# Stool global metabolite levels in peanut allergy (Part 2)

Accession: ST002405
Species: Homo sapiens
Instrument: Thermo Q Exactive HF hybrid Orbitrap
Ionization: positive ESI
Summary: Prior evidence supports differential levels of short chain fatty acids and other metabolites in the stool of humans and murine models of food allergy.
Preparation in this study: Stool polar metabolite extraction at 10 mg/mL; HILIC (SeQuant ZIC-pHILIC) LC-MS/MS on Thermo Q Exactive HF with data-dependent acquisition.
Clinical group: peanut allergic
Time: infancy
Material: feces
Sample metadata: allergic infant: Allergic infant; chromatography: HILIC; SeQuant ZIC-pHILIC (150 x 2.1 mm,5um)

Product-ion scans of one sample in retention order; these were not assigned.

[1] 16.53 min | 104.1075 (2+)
104.1076[999]
60.0817[195]
87.0448[39]
58.0660[38]
86.0608[25]
69.0341[22]
78.2582[10]
85.5347[9]
78.2333[8]
121.7719[8]

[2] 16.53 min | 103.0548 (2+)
103.0548[999]
86.0972[329]
95.0498[206]
105.0451[156]
77.0392[81]
53.0395[75]
72.1403[38]
75.2150[33]
78.5471[31]
75.2683[29]
86.3579[28]
78.5380[27]
69.0707[27]
77.9386[25]

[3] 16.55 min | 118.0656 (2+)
72.0816[999]
118.0655[884]
95.0498[358]
55.0551[290]
101.0606[232]
105.0452[205]
77.0396[115]
56.0506[109]
100.0763[106]
53.0396[104]
86.3607[43]

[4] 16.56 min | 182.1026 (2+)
182.1025[999]
164.0922[143]
129.0546[69]
69.0342[66]
60.0453[41]
68.0503[19]
117.0545[18]
111.0446[17]
61.0292[16]
85.0289[15]
132.1887[15]
146.0818[15]
103.0394[15]
85.5156[14]

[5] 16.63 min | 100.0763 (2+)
100.0762[999]
56.0504[119]
82.0656[44]
83.0862[29]
55.0552[14]
75.2523[12]
75.3065[11]
72.1640[11]
78.6147[10]
72.1522[10]
109.3480[9]
75.2266[9]
75.2653[9]
66.4745[9]

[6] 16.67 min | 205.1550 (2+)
205.1549[999]
84.0814[893]
130.0865[720]
160.1338[56]
56.0504[51]

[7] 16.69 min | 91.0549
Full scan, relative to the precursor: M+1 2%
91.0548[999]
65.0394[163]
75.5033[29]
78.8472[29]
72.4191[28]
75.5686[27]
72.3574[25]
86.1512[25]
69.4359[25]
69.5215[25]
78.7526[21]
78.7575[21]
70.6963[21]
72.3380[21]

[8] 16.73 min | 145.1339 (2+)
128.1074[999]
145.1335[514]
121.7801[301]
121.9667[289]
86.0602[262]
86.3591[241]
78.6634[223]
85.9780[205]
107.8720[194]
78.5676[182]
77.9372[182]
86.0968[180]
96.2170[171]
90.0350[159]

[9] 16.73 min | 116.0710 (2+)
70.0659[999]
116.0710[386]

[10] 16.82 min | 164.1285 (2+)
164.1283[999]
100.0250[120]
58.0660[112]
120.1025[89]
102.0919[78]
88.0765[48]
118.0353[37]
82.0147[23]
123.0403[10]
79.3738[9]
72.8617[8]
86.7540[8]
79.3787[7]
69.9187[7]

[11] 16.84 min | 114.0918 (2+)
114.0917[999]
79.0553[77]
69.0707[69]
96.0813[48]
72.0817[40]
107.8730[16]
75.3543[15]
78.6667[15]
82.4352[15]
96.2173[14]
55.0551[14]
58.9316[14]
129.7635[13]
132.6828[12]

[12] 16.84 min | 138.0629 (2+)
121.0651[999]
103.0548[107]
93.0704[89]
91.0549[79]

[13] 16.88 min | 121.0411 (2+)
103.0547[999]
93.0705[848]
91.0549[712]
95.0497[396]
77.0393[294]
105.0452[270]
53.0395[159]

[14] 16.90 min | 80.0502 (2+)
80.0502[999]
53.0395[17]

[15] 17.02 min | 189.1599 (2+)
189.1599[999]
84.0815[817]
130.0865[653]
60.0817[328]
67.0550[48]

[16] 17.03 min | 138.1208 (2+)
121.0651[999]
103.0546[142]
93.0705[108]
91.0549[91]

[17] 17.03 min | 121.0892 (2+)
103.0547[999]
93.0705[857]
91.0549[734]
95.0498[443]
77.0394[305]
105.0452[269]
53.0395[185]

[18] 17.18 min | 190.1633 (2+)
190.1632[999]
85.0848[528]
131.0901[448]
84.0815[440]
60.0817[253]
130.0864[251]
61.0851[110]
68.0584[48]
67.0552[37]

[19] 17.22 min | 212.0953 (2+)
212.0954[999]
58.0661[54]
72.0816[36]
123.0114[34]
90.0920[31]
88.0767[14]
59.0500[12]
168.0688[11]

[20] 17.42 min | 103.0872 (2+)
86.0608[999]
86.0968[136]
95.0497[123]
105.0450[76]
53.0395[58]

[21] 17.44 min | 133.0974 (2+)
70.0659[999]
116.0711[388]

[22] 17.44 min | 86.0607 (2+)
86.0608[999]
69.0343[58]
69.0707[16]
75.2503[13]
75.2072[12]
94.2583[11]
98.8207[10]
77.9413[10]
78.5889[10]
78.5750[9]
78.4889[9]
75.2557[9]
103.9180[9]
75.2673[9]

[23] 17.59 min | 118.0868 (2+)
72.0817[999]
95.0500[231]
118.0869[174]
55.0552[170]
105.0456[161]
53.0396[129]
101.0605[118]
121.7765[51]
72.4358[50]
100.0767[47]
78.8709[46]
64.4126[44]
77.0396[44]
56.0505[41]

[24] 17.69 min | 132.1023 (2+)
86.0971[999]
132.1013[125]
69.0706[56]
96.2159[49]
115.0955[47]
72.7554[44]
75.8513[44]
75.8665[41]
72.8849[41]
72.8581[41]
79.2527[40]

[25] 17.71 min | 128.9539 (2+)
128.9538[999]
62.9826[221]
107.8738[39]
79.2869[38]
75.9510[33]
79.2921[32]
72.8169[30]
104.8597[27]
72.7713[27]
75.9463[26]
99.8100[26]
79.2512[25]
75.9800[25]
110.3111[24]

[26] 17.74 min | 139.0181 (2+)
122.0685[999]
104.0582[110]
56.9658[78]
92.0580[76]
94.0739[61]
121.0654[56]

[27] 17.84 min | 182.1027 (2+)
182.1026[999]
164.0922[158]
69.0344[107]
129.0547[62]
111.0446[41]
60.0454[38]
61.0294[19]
117.0553[17]
110.0607[17]
85.0292[16]
128.0709[16]
87.1004[15]
83.0499[15]
57.0346[15]

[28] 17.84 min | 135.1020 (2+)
73.0655[999]
153.6447[200]
121.7780[198]
77.9398[195]
72.3418[181]
109.5823[179]
131.7223[172]
72.4165[162]
78.9655[161]
89.0605[159]
78.7381[158]
90.3166[157]
107.8736[156]
78.6345[152]

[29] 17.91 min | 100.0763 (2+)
100.0763[999]
56.0504[112]
82.0659[37]
83.0861[15]
55.0551[15]
57.0708[10]
78.5929[9]
78.5415[8]
89.9412[8]
85.9013[8]
77.9374[7]
78.5882[7]
78.4698[7]
82.2660[7]

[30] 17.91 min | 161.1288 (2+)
70.0660[999]
130.0865[828]
161.1285[152]
144.1022[133]
84.0816[58]
72.0817[50]

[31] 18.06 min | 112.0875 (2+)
95.0610[999]
112.0874[317]
83.0611[77]
68.0504[67]

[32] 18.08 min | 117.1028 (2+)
100.0762[999]
57.0707[105]
56.0504[43]

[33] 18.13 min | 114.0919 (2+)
114.0918[999]
79.0549[70]
69.0707[67]
96.0814[57]
97.0656[18]
85.5005[17]
68.0502[15]
85.4841[13]
121.7933[12]
77.9441[12]
74.9527[12]
78.2141[11]
98.4554[11]
55.0550[10]

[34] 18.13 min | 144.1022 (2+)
144.1021[999]
126.0916[267]
84.0815[191]
68.0503[167]
108.0811[27]
77.9411[24]
70.6955[23]
97.9798[22]
77.8403[21]
85.0785[21]
67.0553[21]
107.8788[21]
81.3575[21]
85.0654[20]

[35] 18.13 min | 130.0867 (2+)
70.0660[999]
130.0866[425]
84.0817[97]

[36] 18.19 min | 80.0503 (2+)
80.0503[999]
53.0394[14]

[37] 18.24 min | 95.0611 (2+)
95.0610[999]
68.0504[206]
79.0318[12]
78.9520[12]
75.7585[12]
107.8751[12]
86.4522[12]
72.7160[11]
77.9407[11]
70.6945[11]

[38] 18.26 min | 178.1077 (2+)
178.1077[999]
160.0972[141]
79.0551[130]
125.0600[99]
143.0704[84]
124.0761[73]
142.0865[65]
95.0495[29]
96.0816[26]
79.0406[24]
80.0502[24]
107.8813[24]
81.0343[24]
77.9442[24]

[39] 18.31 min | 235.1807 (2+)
86.0972[999]
235.1808[494]
58.0661[66]

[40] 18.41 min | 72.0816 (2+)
72.0816[999]
55.0552[16]

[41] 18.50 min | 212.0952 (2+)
212.0952[999]
58.0660[54]
72.0815[46]
123.0114[31]
90.0919[30]
88.0765[15]
59.0499[8]
107.8815[6]
78.4438[5]

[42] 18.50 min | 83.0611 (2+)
83.0611[999]
56.0503[134]
69.3030[18]
75.3226[17]
72.1812[16]
72.2211[13]
66.6052[12]
78.6016[11]
75.5626[11]
78.6330[11]
63.9773[11]
78.6544[11]
90.3131[11]
58.9399[11]

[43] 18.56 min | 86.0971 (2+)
86.0971[999]
69.0707[57]
72.7260[13]
69.7887[11]
69.7436[10]
82.7437[9]
94.9899[9]
75.8531[9]
72.7757[8]
75.8838[8]
66.9830[8]
66.9633[8]
75.8791[7]
75.8020[7]

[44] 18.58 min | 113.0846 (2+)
96.0643[999]
84.0643[66]
69.0537[61]
95.0610[57]

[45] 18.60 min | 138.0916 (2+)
121.0652[999]
103.0548[137]
91.0548[110]
93.0703[64]
95.0497[46]

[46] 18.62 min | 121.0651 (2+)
121.0652[999]
103.0548[342]
93.0706[284]
91.0549[260]
95.0498[174]
105.0452[114]
53.0395[71]
77.0394[64]

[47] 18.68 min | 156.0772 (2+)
112.0874[999]
95.0610[730]
68.0504[85]
83.0611[62]
156.0778[42]

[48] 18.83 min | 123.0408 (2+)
100.0248[999]
118.0353[324]
80.0505[240]
76.0259[152]
72.8876[145]
79.3638[138]
90.8524[123]
86.7437[122]
76.0195[105]
82.9666[103]
86.7797[102]
90.8604[98]
79.3889[98]
82.0147[98]

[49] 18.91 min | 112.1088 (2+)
95.0610[999]
83.0611[87]
68.0503[84]

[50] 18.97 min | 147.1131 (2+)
84.0815[999]
130.0865[648]
70.0659[496]
147.1129[62]
79.3333[45]
79.2767[44]
79.5217[43]
79.3022[43]
75.9427[42]
79.4363[41]

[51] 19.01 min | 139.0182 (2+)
56.9657[999]
122.0688[551]
79.3449[212]
95.1761[201]
76.0076[191]
76.0212[191]
122.6583[187]
95.2026[186]
86.7210[181]
72.8886[176]
76.0145[176]
76.0354[175]
69.9257[172]
79.3753[172]

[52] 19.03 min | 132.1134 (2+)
115.0871[999]
98.0606[564]
72.0816[423]
86.0972[324]
55.0553[172]

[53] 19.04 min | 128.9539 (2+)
128.9538[999]
62.9826[200]
86.2248[30]
86.2316[30]
82.4191[28]
72.5072[28]
78.8541[27]
75.6593[27]
94.6161[27]
78.9716[27]
69.4983[26]
78.7567[25]
78.8793[25]
72.4425[25]

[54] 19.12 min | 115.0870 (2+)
98.0607[999]
55.0552[694]
72.0816[515]
115.0870[440]
56.0140[124]
70.0660[48]
82.6575[45]
86.3648[44]
75.7067[43]
75.7022[42]
72.5839[42]
73.0404[40]

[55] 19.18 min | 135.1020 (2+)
73.0656[999]
70.6955[173]
85.9485[153]
78.4615[150]
96.2277[143]
78.6375[140]
132.6212[133]
82.1710[127]
78.5848[126]
89.0607[126]
75.3269[117]
107.8775[109]
129.6232[109]
109.1196[108]

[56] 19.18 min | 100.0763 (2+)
100.0763[999]
56.0504[115]
83.0864[40]
82.0659[38]
55.0551[30]
72.0815[14]
86.0567[10]
69.4497[10]
86.1450[10]
90.1019[10]
86.3616[9]
75.5146[9]
107.8764[9]
72.3860[9]

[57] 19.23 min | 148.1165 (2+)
85.0847[999]
131.0900[543]
84.0816[234]
148.1162[124]
75.6483[54]
78.9761[51]
78.8305[50]
84.0455[47]
153.7375[47]
78.9714[46]
75.5115[45]
82.3676[44]
82.5235[44]
94.5481[40]

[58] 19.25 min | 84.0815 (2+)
84.0815[999]
56.0504[147]
67.0551[17]
79.2722[12]
77.9469[11]
72.8033[11]
72.8298[11]
72.7878[11]
79.2548[11]
69.8456[11]
79.3086[10]
72.8356[10]
67.0364[9]
69.7975[9]

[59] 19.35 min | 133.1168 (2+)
116.0906[999]
99.0640[536]
73.0848[371]
72.0813[98]
70.0664[78]
121.7840[70]
75.9258[65]
76.0280[65]
79.3036[62]
86.7541[59]
82.9147[59]
55.0549[57]
79.3808[56]
72.8820[56]

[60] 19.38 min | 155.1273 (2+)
90.0953[999]
137.1037[499]
155.1273[99]
60.0575[44]
